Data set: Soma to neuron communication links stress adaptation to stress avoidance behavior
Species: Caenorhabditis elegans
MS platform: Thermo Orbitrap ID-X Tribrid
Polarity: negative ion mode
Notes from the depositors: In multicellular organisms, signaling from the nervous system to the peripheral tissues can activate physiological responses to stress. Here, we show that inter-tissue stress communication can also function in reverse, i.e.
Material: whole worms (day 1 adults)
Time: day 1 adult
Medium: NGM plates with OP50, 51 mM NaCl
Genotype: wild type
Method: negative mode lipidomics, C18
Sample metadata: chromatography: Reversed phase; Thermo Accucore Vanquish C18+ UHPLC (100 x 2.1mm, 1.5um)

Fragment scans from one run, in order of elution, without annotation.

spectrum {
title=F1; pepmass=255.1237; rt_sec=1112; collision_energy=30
87.0084 ... 100; 255.1233 ... 89
}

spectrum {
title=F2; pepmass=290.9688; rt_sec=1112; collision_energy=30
59.0138 ... 14; 61.9883 ... 100; 127.0018 ... 6; 262.7605 ... 5
}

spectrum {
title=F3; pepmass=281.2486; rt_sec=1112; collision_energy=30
281.1406 ... 1; 281.1827 ... 1; 281.2487 ... 100; 281.3310 ... 1
}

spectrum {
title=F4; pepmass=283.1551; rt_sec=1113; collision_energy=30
283.1983 ... 1; 283.2643 ... 100; 283.3445 ... 1
}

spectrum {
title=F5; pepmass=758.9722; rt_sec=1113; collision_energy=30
121.0297 ... 30; 152.9966 ... 34; 275.2025 ... 14; 277.2183 ... 30; 283.2653 ... 36; 284.2687 ... 46; 285.2712 ... 19; 303.2322 ... 100;
304.2362 ... 15; 305.2471 ... 27; 439.2234 ... 13; 474.0297 ... 11; 742.9351 ... 12
}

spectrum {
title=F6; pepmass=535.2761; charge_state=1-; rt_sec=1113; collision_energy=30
59.0140 ... 100; 73.0297 ... 65; 75.9765 ... 70; 111.0446 ... 70; 212.9573 ... 69; 532.5916 ... 71
}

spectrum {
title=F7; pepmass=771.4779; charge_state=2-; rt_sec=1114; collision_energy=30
152.9957 ... 10; 303.2331 ... 100; 304.2365 ... 14; 439.2256 ... 11
}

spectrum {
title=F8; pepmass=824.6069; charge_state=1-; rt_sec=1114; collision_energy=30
97.0656 ... 4; 100.9335 ... 100; 158.9754 ... 69; 159.0658 ... 5
}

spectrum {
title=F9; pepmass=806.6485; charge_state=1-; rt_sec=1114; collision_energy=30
141.0168 ... 100
}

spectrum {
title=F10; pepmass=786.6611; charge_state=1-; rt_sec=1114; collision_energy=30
121.0294 ... 100; 616.6063 ... 5; 664.6251 ... 81; 665.6250 ... 13
}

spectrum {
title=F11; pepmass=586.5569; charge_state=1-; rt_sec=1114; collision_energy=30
86.8814 ... 12; 310.1116 ... 12; 338.3439 ... 32; 350.2579 ... 13; 470.4808 ... 14; 561.6658 ... 17; 586.5608 ... 100
}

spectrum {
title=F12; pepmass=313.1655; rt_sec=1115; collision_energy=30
59.0139 ... 100; 91.0218 ... 51; 313.1683 ... 52
}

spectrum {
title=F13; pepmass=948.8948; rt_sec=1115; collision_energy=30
168.0427 ... 21; 254.2476 ... 5; 283.2655 ... 5; 389.0133 ... 4; 397.3675 ... 4; 422.4000 ... 6; 616.6083 ... 5; 664.6255 ... 100;
665.6213 ... 17; 875.7203 ... 49
}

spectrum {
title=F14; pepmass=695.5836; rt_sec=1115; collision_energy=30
223.2068 ... 7; 249.2223 ... 5; 283.2644 ... 4; 349.3471 ... 4; 367.3749 ... 6; 392.3897 ... 17; 393.3931 ... 19; 603.5911 ... 5;
605.6074 ... 10; 634.6146 ... 14; 635.6183 ... 100; 636.6208 ... 6
}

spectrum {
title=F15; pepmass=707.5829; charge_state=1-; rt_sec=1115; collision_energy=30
106.0710 ... 18; 204.9053 ... 18; 210.2381 ... 18; 664.6243 ... 100
}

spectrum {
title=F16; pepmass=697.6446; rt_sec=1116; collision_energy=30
161.0887 ... 10; 253.2182 ... 12; 281.2464 ... 11; 365.3790 ... 17; 366.3840 ... 21; 393.3876 ... 12; 394.3963 ... 18; 410.3981 ... 17;
411.3881 ... 40; 412.3890 ... 58; 454.4311 ... 22; 455.4335 ... 40; 467.4357 ... 22; 636.6191 ... 16; 637.6202 ... 100; 679.6395 ... 15
}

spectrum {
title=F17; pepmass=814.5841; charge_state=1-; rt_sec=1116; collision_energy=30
140.0118 ... 6; 148.9525 ... 34; 196.0383 ... 5; 267.2339 ... 9; 281.2488 ... 100; 282.2523 ... 5; 295.2646 ... 31; 309.2796 ... 25;
325.3077 ... 5; 339.3272 ... 9; 353.3422 ... 34; 550.3926 ... 4
}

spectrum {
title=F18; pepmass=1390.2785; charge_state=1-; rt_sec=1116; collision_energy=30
163.4151 ... 31; 174.7641 ... 28; 410.6243 ... 32; 664.6285 ... 100; 665.6279 ... 87
}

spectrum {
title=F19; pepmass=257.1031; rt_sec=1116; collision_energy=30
155.0719 ... 100; 257.1064 ... 96
}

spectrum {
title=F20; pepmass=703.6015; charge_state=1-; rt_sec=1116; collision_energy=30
84.9424 ... 87; 90.9312 ... 82; 101.9351 ... 81; 130.9707 ... 100; 164.8246 ... 82; 193.8103 ... 86; 249.2439 ... 86; 255.0295 ... 79;
314.2729 ... 87; 319.9688 ... 81; 350.7913 ... 79; 429.9348 ... 85; 433.9177 ... 80; 472.6569 ... 82; 492.8958 ... 85; 537.9278 ... 80;
538.2640 ... 80; 608.0547 ... 80; 618.0881 ... 84; 650.0172 ... 83; 657.5134 ... 80; 665.6440 ... 85
}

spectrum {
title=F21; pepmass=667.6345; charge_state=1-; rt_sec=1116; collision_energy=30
133.8634 ... 4; 317.8427 ... 4; 351.3629 ... 4; 352.3670 ... 4; 381.3816 ... 4; 398.3872 ... 4; 415.1160 ... 5; 423.4084 ... 5;
424.4116 ... 12; 425.4160 ... 8; 437.4198 ... 6; 619.6045 ... 6; 648.5168 ... 4; 667.6360 ... 100
}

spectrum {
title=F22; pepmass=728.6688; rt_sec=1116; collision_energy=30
92.0583 ... 13; 110.9198 ... 13; 136.9471 ... 13; 279.2328 ... 20; 281.2490 ... 100; 316.3591 ... 12; 668.6426 ... 83
}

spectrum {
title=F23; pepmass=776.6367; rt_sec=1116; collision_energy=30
93.0907 ... 30; 141.0181 ... 54; 398.2040 ... 32; 716.6007 ... 100; 735.6943 ... 34; 742.9863 ... 36
}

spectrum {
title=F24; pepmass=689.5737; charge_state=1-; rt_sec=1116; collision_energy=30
89.7977 ... 93; 141.5461 ... 84; 184.2428 ... 100; 344.2560 ... 92; 603.3454 ... 85; 680.1901 ... 81
}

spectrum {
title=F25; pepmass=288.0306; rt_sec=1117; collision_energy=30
59.0138 ... 100; 203.9730 ... 11; 227.9732 ... 15
}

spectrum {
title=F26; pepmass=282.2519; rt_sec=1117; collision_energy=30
58.1951 ... 9; 110.0267 ... 7; 127.7366 ... 6; 183.5685 ... 7; 198.3545 ... 6; 282.2519 ... 100
}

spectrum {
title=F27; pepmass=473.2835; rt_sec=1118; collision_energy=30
59.0139 ... 33; 66.0022 ... 9; 77.9939 ... 8; 113.1504 ... 9; 143.0721 ... 9; 199.2384 ... 8; 310.2625 ... 8; 407.2889 ... 9;
473.2821 ... 100
}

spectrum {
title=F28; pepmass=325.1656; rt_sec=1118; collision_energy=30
89.9272 ... 100; 101.0029 ... 82; 144.0984 ... 86
}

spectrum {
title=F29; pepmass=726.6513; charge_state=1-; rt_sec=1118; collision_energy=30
81.0529 ... 13; 279.2339 ... 17; 281.2492 ... 35; 306.8892 ... 12; 474.7243 ... 13; 513.4512 ... 12; 665.6265 ... 16; 666.6381 ... 22;
667.6390 ... 100
}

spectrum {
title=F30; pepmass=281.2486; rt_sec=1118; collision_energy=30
153.1390 ... 1; 281.2487 ... 100
}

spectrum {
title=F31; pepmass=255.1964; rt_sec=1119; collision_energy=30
211.1344 ... 9; 255.1974 ... 100
}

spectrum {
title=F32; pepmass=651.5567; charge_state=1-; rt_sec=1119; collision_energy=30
143.8400 ... 34; 156.8761 ... 31; 200.1179 ... 41; 225.2213 ... 45; 254.2517 ... 47; 268.2641 ... 39; 286.2756 ... 86; 309.9015 ... 31;
337.3481 ... 100; 383.3510 ... 60; 408.3865 ... 88; 591.5873 ... 77; 634.6157 ... 66
}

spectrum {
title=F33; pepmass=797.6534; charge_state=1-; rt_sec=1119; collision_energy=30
86.4599 ... 81; 121.8943 ... 100; 424.4551 ... 92
}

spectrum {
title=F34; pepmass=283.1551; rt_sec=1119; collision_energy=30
201.0260 ... 100
}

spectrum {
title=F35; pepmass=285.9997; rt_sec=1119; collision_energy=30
59.0138 ... 100; 201.9788 ... 22; 220.0090 ... 19; 274.1751 ... 18
}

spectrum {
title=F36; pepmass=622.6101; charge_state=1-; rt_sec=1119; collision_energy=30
225.2227 ... 7; 286.2757 ... 3; 335.3318 ... 11; 349.3491 ... 2; 352.3586 ... 4; 353.3430 ... 8; 378.3743 ... 47; 379.3774 ... 3;
392.3902 ... 5; 394.3699 ... 9; 574.5936 ... 16; 590.5884 ... 18; 591.5892 ... 4; 622.6144 ... 100
}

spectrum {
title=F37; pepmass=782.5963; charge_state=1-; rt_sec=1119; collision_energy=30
100.9335 ... 100; 103.0065 ... 4; 158.9754 ... 67; 425.9997 ... 4; 433.9442 ... 4; 587.6487 ... 4; 722.6660 ... 10
}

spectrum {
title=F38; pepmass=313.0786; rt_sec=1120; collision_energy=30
59.0140 ... 28; 91.0219 ... 100; 125.0966 ... 6
}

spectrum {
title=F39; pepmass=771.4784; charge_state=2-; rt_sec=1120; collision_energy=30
152.9954 ... 15; 301.2176 ... 9; 303.2330 ... 100; 304.2368 ... 20; 305.2473 ... 16; 439.2272 ... 11
}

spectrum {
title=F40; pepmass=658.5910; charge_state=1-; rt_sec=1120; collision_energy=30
75.8596 ... 97; 97.0355 ... 88; 109.6974 ... 85; 116.4000 ... 93; 171.1168 ... 95; 303.8173 ... 100
}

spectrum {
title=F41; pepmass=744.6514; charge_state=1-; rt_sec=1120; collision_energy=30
121.0295 ... 100; 129.1187 ... 4; 281.2495 ... 7; 295.2638 ... 5
}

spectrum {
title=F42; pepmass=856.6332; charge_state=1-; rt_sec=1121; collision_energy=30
100.9336 ... 100; 149.9217 ... 17; 158.9760 ... 73; 286.1638 ... 19; 639.3680 ... 24
}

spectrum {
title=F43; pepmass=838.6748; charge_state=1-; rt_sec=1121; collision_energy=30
100.9344 ... 32; 141.0172 ... 100; 173.0461 ... 86; 260.2330 ... 30
}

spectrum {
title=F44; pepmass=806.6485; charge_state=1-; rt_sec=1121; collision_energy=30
102.6818 ... 11; 109.7112 ... 11; 116.7756 ... 12; 141.0172 ... 100; 340.0374 ... 11; 360.9297 ... 11
}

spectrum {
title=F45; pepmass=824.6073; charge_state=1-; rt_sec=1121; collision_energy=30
100.9336 ... 100; 158.9754 ... 81; 369.7922 ... 6; 554.0214 ... 7
}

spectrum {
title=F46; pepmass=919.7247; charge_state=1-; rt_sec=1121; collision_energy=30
114.7317 ... 47; 283.2651 ... 100; 411.3354 ... 45; 845.7053 ... 58
}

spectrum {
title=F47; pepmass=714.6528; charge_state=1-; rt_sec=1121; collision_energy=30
110.8731 ... 14; 212.9874 ... 14; 654.6379 ... 31; 655.6349 ... 100
}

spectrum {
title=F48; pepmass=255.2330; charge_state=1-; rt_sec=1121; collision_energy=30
87.0088 ... 1; 173.0453 ... 1; 255.2327 ... 100
}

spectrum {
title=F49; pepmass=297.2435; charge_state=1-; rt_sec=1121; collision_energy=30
121.0298 ... 7; 297.2443 ... 100
}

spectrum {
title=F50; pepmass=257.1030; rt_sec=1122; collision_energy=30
97.0664 ... 42; 257.1041 ... 100
}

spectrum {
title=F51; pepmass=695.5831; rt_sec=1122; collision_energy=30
223.2069 ... 9; 249.2226 ... 5; 349.3472 ... 4; 350.3508 ... 5; 366.3739 ... 5; 367.3744 ... 5; 392.3899 ... 18; 393.3932 ... 22;
409.3887 ... 4; 603.5909 ... 6; 605.6083 ... 10; 634.6152 ... 13; 635.6181 ... 100; 636.6212 ... 5
}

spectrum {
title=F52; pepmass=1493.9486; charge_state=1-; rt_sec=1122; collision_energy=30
152.9958 ... 71; 161.1552 ... 9; 235.9521 ... 9; 275.2022 ... 15; 277.2192 ... 36; 279.2345 ... 33; 303.2330 ... 100; 304.2367 ... 17;
305.2496 ... 29; 361.7337 ... 10; 413.2103 ... 15; 439.2235 ... 49; 457.2382 ... 17; 512.6253 ... 10; 590.0712 ... 11; 655.3927 ... 9;
717.4631 ... 13; 1493.9481 ... 21
}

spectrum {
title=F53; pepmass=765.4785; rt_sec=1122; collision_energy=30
129.0560 ... 13; 150.0297 ... 8; 152.9960 ... 21; 289.2181 ... 18; 291.2334 ... 24; 303.2331 ... 100; 304.2361 ... 19; 305.2487 ... 21;
439.2262 ... 11
}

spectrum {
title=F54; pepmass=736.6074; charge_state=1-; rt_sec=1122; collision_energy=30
83.0251 ... 66; 112.9861 ... 100; 133.1213 ... 35; 240.7718 ... 39; 309.1636 ... 36; 312.2470 ... 40
}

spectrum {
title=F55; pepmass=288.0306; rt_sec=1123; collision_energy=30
59.0138 ... 100; 185.9624 ... 6; 203.9730 ... 11; 227.9735 ... 18
}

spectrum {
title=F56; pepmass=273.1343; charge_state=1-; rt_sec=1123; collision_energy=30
59.0140 ... 90; 108.8647 ... 28; 128.0366 ... 28; 213.0769 ... 68; 254.0414 ... 26; 273.1363 ... 100
}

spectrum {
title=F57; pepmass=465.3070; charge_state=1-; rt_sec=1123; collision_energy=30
59.0138 ... 100; 61.9882 ... 20; 178.1781 ... 9; 405.2859 ... 28
}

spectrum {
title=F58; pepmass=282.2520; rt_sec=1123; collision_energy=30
54.8246 ... 9; 59.2577 ... 7; 65.8584 ... 7; 76.9143 ... 7; 196.2876 ... 8; 282.2524 ... 100
}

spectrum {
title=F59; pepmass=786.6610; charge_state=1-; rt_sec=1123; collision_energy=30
121.0294 ... 100; 422.3986 ... 5; 664.6254 ... 81; 665.6293 ... 8
}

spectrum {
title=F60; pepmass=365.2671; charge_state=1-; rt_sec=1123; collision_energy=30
59.0139 ... 19; 102.1013 ... 18; 283.2650 ... 100
}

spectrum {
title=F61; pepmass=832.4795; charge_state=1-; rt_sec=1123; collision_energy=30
318.4496 ... 68; 439.3909 ... 71; 491.6913 ... 78; 773.5703 ... 100
}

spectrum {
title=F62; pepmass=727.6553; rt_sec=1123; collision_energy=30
253.2162 ... 5; 381.3708 ... 5; 424.4137 ... 7; 425.4183 ... 10; 436.4181 ... 5; 437.4204 ... 8; 665.6356 ... 6; 666.6335 ... 17;
667.6393 ... 100; 668.6433 ... 7
}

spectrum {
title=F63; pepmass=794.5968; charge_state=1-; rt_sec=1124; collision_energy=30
100.9335 ... 100; 129.0192 ... 10; 129.0564 ... 7; 158.9754 ... 74
}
